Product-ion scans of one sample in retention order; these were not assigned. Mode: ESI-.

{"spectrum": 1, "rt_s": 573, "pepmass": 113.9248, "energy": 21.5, "moz": [68.9942,69.9976,97.9297,113.9249], "rel_int": [100,85,5,66]}

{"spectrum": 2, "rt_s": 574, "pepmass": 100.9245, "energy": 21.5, "moz": [61.6053,70.6801,76.6859,100.9245], "rel_int": [4,28,3,100]}

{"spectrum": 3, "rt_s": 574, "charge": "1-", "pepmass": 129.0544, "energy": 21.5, "moz": [54.6764,65.4060,68.9092,74.5069,85.0281,86.8551,97.2677,110.3867], "rel_int": [28,37,32,27,59,30,100,30]}

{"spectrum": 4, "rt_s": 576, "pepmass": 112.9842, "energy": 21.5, "moz": [68.9942,112.9842], "rel_int": [100,11]}

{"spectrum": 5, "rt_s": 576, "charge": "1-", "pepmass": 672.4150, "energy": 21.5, "moz": [100.9321,115.9193,158.9744,400.9232,444.9539,447.1488], "rel_int": [17,37,100,3,3,3]}

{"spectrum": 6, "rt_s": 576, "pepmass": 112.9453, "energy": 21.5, "moz": [68.9942], "rel_int": [100]}

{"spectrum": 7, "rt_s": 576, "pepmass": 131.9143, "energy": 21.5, "moz": [70.2882,99.9243,100.9320,115.9193], "rel_int": [27,13,6,100]}

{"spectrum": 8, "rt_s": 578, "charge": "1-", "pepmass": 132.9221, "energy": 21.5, "moz": [100.9322,115.9193,116.9194,132.9221], "rel_int": [5,100,4,17]}

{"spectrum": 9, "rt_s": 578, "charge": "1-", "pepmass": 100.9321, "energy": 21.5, "moz": [95.0452,100.9321], "rel_int": [1,100]}

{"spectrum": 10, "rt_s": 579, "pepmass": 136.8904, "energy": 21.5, "moz": [59.9318,93.0329,136.8905], "rel_int": [4,11,100]}

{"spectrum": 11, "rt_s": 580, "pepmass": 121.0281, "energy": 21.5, "moz": [65.9718,69.3766,70.5505,71.3319,102.4871,121.0281], "rel_int": [4,4,24,3,3,100]}

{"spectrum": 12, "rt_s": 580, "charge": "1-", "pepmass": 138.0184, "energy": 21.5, "moz": [67.9078,108.0204,138.0183], "rel_int": [5,7,100]}

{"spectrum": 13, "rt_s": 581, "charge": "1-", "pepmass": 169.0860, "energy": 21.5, "moz": [70.9069,70.9114,92.8885,125.0958,169.0866], "rel_int": [16,35,8,100,35]}

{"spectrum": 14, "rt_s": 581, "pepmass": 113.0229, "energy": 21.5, "moz": [68.9942], "rel_int": [100]}

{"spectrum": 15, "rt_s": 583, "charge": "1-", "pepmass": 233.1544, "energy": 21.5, "moz": [83.0486,103.0124,108.9038,188.9413,233.1543], "rel_int": [2,1,1,2,100]}

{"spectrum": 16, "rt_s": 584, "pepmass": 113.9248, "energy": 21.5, "moz": [59.0487,68.9942,69.9975,70.9336,97.9299,98.9364,113.9248], "rel_int": [4,92,73,20,11,3,100]}

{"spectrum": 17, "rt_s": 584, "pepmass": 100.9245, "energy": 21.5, "moz": [71.0078,71.0118,100.9245], "rel_int": [5,6,100]}

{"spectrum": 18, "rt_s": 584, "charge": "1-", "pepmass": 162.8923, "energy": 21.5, "moz": [118.9913,162.8924], "rel_int": [7,100]}

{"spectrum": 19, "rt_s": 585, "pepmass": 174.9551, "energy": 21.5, "moz": [146.9599,174.9550], "rel_int": [100,20]}

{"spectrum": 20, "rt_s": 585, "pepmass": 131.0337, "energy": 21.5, "moz": [87.0436,99.9241,113.9250], "rel_int": [53,60,100]}

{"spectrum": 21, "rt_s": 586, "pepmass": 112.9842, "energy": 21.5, "moz": [68.9942,112.9841], "rel_int": [100,10]}

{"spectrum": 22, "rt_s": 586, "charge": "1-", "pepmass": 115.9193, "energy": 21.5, "moz": [99.9243,115.9193], "rel_int": [10,100]}

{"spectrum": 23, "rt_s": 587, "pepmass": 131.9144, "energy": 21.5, "moz": [72.0298,99.9240,100.9321,115.9193], "rel_int": [4,13,8,100]}

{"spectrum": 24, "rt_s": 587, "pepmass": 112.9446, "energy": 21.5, "moz": [68.9942], "rel_int": [100]}

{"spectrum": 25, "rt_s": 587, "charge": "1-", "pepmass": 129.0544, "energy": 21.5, "moz": [85.0280,89.9014,99.9237,101.0233,105.0021,129.0539], "rel_int": [71,58,100,58,56,55]}

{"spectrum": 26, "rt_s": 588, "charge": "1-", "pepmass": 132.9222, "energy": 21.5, "moz": [100.9323,115.9193,116.9193,132.9222], "rel_int": [6,100,5,24]}

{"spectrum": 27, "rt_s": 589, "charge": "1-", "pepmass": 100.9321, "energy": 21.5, "moz": [70.9163,83.8898,97.9782,100.9321], "rel_int": [9,1,2,100]}

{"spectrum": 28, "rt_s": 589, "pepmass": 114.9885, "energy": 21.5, "moz": [53.0029,68.9942,97.9297,99.9242,114.9884], "rel_int": [6,61,11,100,7]}

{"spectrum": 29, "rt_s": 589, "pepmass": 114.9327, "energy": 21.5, "moz": [68.9942,71.0718,71.0760,97.9300,99.9243,114.9327], "rel_int": [46,7,17,10,65,100]}

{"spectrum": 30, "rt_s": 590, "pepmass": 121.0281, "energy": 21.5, "moz": [51.8846,59.5143,70.2322,70.8027,70.8072,121.0281], "rel_int": [3,3,3,7,13,100]}

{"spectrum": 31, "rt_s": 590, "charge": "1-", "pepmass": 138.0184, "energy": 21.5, "moz": [53.0007,108.0204,119.8552,138.0185], "rel_int": [7,9,8,100]}

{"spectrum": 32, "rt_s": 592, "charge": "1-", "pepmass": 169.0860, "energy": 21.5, "moz": [60.1313,71.2226,71.2263,88.4873,125.0603,125.0957,156.2491,169.0857], "rel_int": [6,33,13,7,9,100,7,39]}

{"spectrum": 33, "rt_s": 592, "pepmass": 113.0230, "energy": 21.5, "moz": [68.9942], "rel_int": [100]}

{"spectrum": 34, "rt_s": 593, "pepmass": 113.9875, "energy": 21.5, "moz": [68.9942,69.9976,70.0378,85.9389,97.9297,100.9824,113.9876], "rel_int": [100,87,3,3,9,3,15]}

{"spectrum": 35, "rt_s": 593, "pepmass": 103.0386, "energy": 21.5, "moz": [57.0331,58.0148,69.0050,100.9246,103.0385], "rel_int": [23,3,100,13,9]}

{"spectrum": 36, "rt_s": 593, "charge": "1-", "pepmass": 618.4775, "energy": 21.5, "moz": [56.8825,68.7212,71.2240,72.8171,95.4129,95.5574,154.6207,203.2208,477.1245,618.4766], "rel_int": [4,6,18,5,4,4,5,4,5,100]}

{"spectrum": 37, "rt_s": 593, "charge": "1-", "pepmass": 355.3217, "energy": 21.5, "moz": [70.3948,355.3217], "rel_int": [2,100]}

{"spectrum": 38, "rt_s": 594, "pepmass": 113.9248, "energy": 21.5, "moz": [59.0487,68.9942,69.9975,97.9297,113.9248], "rel_int": [3,100,72,7,71]}

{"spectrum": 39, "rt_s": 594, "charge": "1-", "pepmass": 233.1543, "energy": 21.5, "moz": [84.8855,85.9440,129.9294,188.9414,210.9140,233.1543], "rel_int": [1,1,1,3,1,100]}

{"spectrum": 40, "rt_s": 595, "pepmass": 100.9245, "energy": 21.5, "moz": [71.2220,71.2255,81.6623,96.7533,100.9245], "rel_int": [10,3,2,2,100]}

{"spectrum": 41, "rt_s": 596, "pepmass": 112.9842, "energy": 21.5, "moz": [68.9942,112.9842], "rel_int": [100,11]}

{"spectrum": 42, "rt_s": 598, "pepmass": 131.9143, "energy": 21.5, "moz": [63.9734,91.9254,99.9244,100.9318,115.9193], "rel_int": [2,2,15,7,100]}

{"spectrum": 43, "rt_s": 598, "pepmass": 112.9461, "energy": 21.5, "moz": [68.9942], "rel_int": [100]}

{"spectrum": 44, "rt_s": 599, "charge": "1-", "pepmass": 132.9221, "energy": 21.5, "moz": [100.9322,115.9193,116.9194,132.9221], "rel_int": [5,100,4,23]}

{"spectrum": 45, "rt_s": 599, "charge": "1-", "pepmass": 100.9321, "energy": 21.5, "moz": [99.9243,100.9245,100.9321,100.9440], "rel_int": [37,46,100,13]}

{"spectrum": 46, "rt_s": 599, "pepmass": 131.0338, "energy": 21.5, "moz": [56.9191,57.0137,87.0436,90.0864,99.9242,113.9249,131.0334], "rel_int": [12,11,45,13,34,100,14]}

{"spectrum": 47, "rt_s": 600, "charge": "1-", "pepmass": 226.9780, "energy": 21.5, "moz": [68.9942,112.9841], "rel_int": [7,100]}

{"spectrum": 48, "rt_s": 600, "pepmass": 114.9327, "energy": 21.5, "moz": [68.9942,97.9298,99.9243,114.9327], "rel_int": [35,12,68,100]}

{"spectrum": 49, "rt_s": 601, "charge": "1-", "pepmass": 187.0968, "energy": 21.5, "moz": [90.9111,99.9246,113.9246,115.9194,125.0956,142.8971,143.8979,155.0079,158.8917,159.8931,187.0966], "rel_int": [3,6,10,4,40,10,16,3,22,19,100]}

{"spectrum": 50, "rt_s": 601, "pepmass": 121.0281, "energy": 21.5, "moz": [55.8383,56.4248,74.2775,96.4286,97.2662,98.4195,99.1671,121.0281], "rel_int": [3,4,4,4,11,4,4,100]}

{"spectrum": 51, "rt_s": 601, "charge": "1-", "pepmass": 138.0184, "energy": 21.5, "moz": [108.0198,108.8739,138.0183], "rel_int": [12,6,100]}

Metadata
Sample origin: Solanum lycopersicum
MS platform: Thermo Q Exactive Plus Orbitrap
Strain: Moneymaker
Treatment: control (no waterlogging)
Material: roots
Extract: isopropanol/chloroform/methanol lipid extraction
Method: C30 reversed phase, negative mode
Sample: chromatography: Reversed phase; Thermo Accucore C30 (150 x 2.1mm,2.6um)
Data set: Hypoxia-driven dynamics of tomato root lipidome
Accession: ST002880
